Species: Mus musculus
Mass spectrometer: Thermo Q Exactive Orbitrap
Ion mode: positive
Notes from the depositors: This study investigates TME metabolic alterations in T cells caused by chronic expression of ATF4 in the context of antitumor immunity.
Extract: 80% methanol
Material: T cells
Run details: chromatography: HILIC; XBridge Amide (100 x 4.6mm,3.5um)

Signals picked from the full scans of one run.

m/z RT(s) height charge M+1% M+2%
123.0552 1085 1.0e6 - - -
79.9897 1085 7.5e5 - - -
86.0964 1092 1.9e6 - - -
184.0731 1092 1.5e6 1 5 -
150.0581 1092 1.1e6 - - -
83.0603 1094 3.2e6 - - -
81.0447 1097 9.8e5 - - -
74.0964 1097 9.2e5 - - -
74.0600 1100 7.5e5 - - -
90.0549 1104 9.7e5 - - -
122.0811 1106 1.3e6 - - -
123.0552 1106 1.0e6 - - -
64.0159 1111 6.7e5 - - -
83.0603 1130 4.1e6 - - -
86.0963 1130 1.5e6 - - -
134.0810 1130 8.5e5 - - -
64.0159 1130 7.1e5 - - -
122.0811 1131 1.3e6 - - -
86.0964 1137 1.4e6 - - -
79.9897 1145 9.4e5 - - -
86.0964 1147 1.4e6 - - -
81.0447 1149 1.1e6 - - -
79.9896 1150 9.4e5 - - -
84.0807 1157 6.8e5 - - -
125.0709 1159 1.4e6 - - -
74.0600 1159 8.8e5 - - -
88.0756 1159 7.0e5 - - -
83.0603 1162 3.8e6 - - -
122.0811 1174 1.1e6 - - -
123.0552 1174 8.7e5 - - -
74.0964 1178 1.3e6 - - -
86.0963 1180 1.3e6 - - -
79.9897 1181 1.0e6 - - -
84.0807 1181 6.7e5 - - -
132.1018 1192 2.7e7 - - -
81.0447 1193 1.1e6 - - -
88.0756 1195 8.1e5 - - -
198.2088 1195 6.4e5 - - -
118.0862 1199 7.7e6 - - -
90.0549 1199 7.3e5 - - -
81.0447 1200 1.1e6 - - -
79.9897 1200 1.1e6 - - -
74.0600 1200 9.8e5 - - -
125.0709 1202 1.5e6 - - -
74.0964 1202 1.5e6 - - -
146.0811 1204 2.8e6 - - -
124.0869 1206 1.4e6 - - -
84.0807 1206 8.0e5 - - -
83.0603 1207 4.7e6 - - -
86.0964 1216 9.9e5 - - -
165.0507 1218 5.9e5 1 3 13
129.1386 1221 7.4e5 1 8 -
146.1650 1223 2.1e7 1 8 -
123.0552 1230 1.1e6 - - -
74.0600 1230 1.1e6 - - -
88.0756 1230 1.0e6 - - -
90.0913 1231 8.7e5 - - -
60.0446 1233 1.6e6 - - -
79.9897 1235 5.9e5 - - -
88.0756 1240 1.0e6 - - -
84.0807 1240 8.0e5 - - -
171.1490 1244 1.6e6 1 9 -
60.0446 1245 1.7e6 1 3 -
60.0446 1251 1.7e6 1 3 -
123.0552 1251 1.1e6 - - -
167.1177 1268 1.4e6 1 11 -
90.0913 1268 8.2e5 - - -
74.0964 1270 1.8e6 - - -
74.0964 1277 1.6e6 - - -
74.0600 1290 1.0e6 - - -
79.9897 1295 5.9e5 - - -
167.1177 1297 1.4e6 1 10 -
125.0709 1297 1.2e6 - - -
83.0604 1311 1.5e6 - - -
132.1018 1313 1.2e7 - - -
90.0913 1313 8.4e5 - - -
84.0807 1313 7.7e5 - - -
133.1054 1320 5.8e5 - - -
60.0446 1321 1.1e6 - - -
74.0964 1327 1.6e6 - - -
74.0600 1329 1.1e6 - - -
90.0913 1329 7.4e5 - - -
125.0709 1341 1.0e6 - - -
133.1053 1341 6.3e5 - - -
74.0600 1348 9.2e5 - - -
146.1650 1365 1.5e7 1 0 -
74.0600 1374 9.2e5 - - -
84.0807 1374 6.5e5 - - -
74.0964 1375 1.9e6 - - -
123.0552 1375 7.0e5 - - -
83.0603 1377 2.0e6 - - -
90.0913 1377 8.0e5 - - -
79.9897 1377 7.4e5 - - -
74.0964 1381 1.7e6 - - -
125.0709 1397 8.9e5 - - -
74.0964 1426 2.0e6 - - -
83.0603 1442 2.6e6 - - -
79.9897 1452 8.7e5 - - -
83.0603 1455 2.8e6 - - -
88.1120 1457 5.7e5 - - -
83.0603 1475 5.6e6 - - -
83.0603 1479 1.1e7 - - -
81.0447 1479 1.5e6 - - -
122.0964 1479 1.0e6 1 9 -
105.0423 1479 7.3e5 1 4 -
74.0964 1481 2.1e6 - - -
79.9897 1481 1.2e6 1 3 -
83.0603 1490 2.3e7 - - -
81.0448 1490 3.4e6 - - -
95.0603 1490 2.1e6 - - -
167.1177 1490 1.4e6 - - -
88.1120 1490 1.0e6 - - -
139.1229 1490 5.8e5 1 9 -
90.0913 1491 8.9e5 - - -
124.0869 1493 1.6e6 - - -
81.0448 1495 4.9e6 - - -
88.1120 1495 1.2e6 - - -
393.2854 1497 2.3e6 1 21 -
83.0603 1498 2.9e7 - - -
79.9897 1498 9.7e5 - - -
74.0601 1498 6.5e5 - - -
74.0964 1501 4.0e6 - - -
167.1178 1501 1.7e6 1 8 -
125.0709 1501 6.8e5 - - -
83.0603 1501 3.7e7 - - -
90.0913 1502 1.1e6 - - -
69.0448 1502 9.0e5 1 3 -
74.0964 1503 4.4e6 - - -
124.0869 1503 2.0e6 - - -
95.0603 1504 4.4e6 - - -
167.1178 1504 1.6e6 - - -
81.0448 1504 6.0e6 - - -
83.0603 1505 3.6e7 1 5 -
124.0869 1505 2.0e6 - - -
90.0913 1505 1.2e6 - - -
74.0964 1507 4.3e6 1 5 -
88.1120 1507 1.1e6 - - -
181.1333 1508 1.8e6 - - -
167.1177 1508 1.6e6 - - -
84.0807 1508 1.1e6 - - -
83.0603 1508 2.9e7 - - -
88.0756 1508 1.2e6 - - -
393.2852 1509 2.4e6 1 21 -
90.0913 1509 1.4e6 - - -
81.0447 1510 8.4e6 - - -
95.0603 1510 4.9e6 - - -
81.0447 1515 8.5e6 - - -
393.2851 1515 4.6e6 1 22 2
421.3164 1515 6.5e5 1 26 -
74.0964 1518 2.9e6 - - -
125.0709 1518 7.2e5 - - -
81.0447 1520 9.4e6 - - -
95.0603 1520 6.7e6 - - -
393.2850 1520 2.2e6 1 18 -
84.0636 1520 2.0e6 - - -
74.0964 1522 2.6e6 - - -
393.2851 1522 2.5e6 1 21 -
81.0447 1523 9.5e6 - - -
83.0603 1525 4.2e7 - - -
81.0447 1526 9.9e6 - - -
393.2852 1526 3.8e6 1 20 2
79.9897 1529 1.0e6 - - -
83.0603 1530 3.9e7 1 5 -
81.0448 1530 9.7e6 - - -
83.0603 1532 4.3e7 1 5 -
125.0708 1534 1.4e6 - - -
122.0811 1534 7.9e5 - - -
81.0447 1535 1.0e7 - - -
133.1053 1535 6.2e5 - - -
95.0603 1537 7.4e6 - - -
83.0603 1540 4.5e7 - - -
81.0448 1540 1.1e7 - - -
393.2851 1541 1.3e6 1 22 -
125.0709 1543 1.3e6 - - -
95.0603 1544 7.4e6 - - -
83.0603 1544 4.0e7 1 5 -
83.0603 1546 4.6e7 1 5 -
79.9897 1546 1.7e6 - - -
81.0448 1547 1.1e7 - - -
393.2852 1547 6.3e5 1 21 -
74.0965 1547 1.8e6 - - -
83.0603 1550 4.3e7 - - -
124.0868 1551 5.9e6 - - -
393.2851 1551 6.1e5 1 21 -
83.0603 1552 4.5e7 - - -
79.9897 1553 1.8e6 - - -
83.0603 1555 4.8e7 - - -
95.0603 1555 8.1e6 - - -
79.9897 1555 1.8e6 - - -
81.0448 1556 1.1e7 - - -
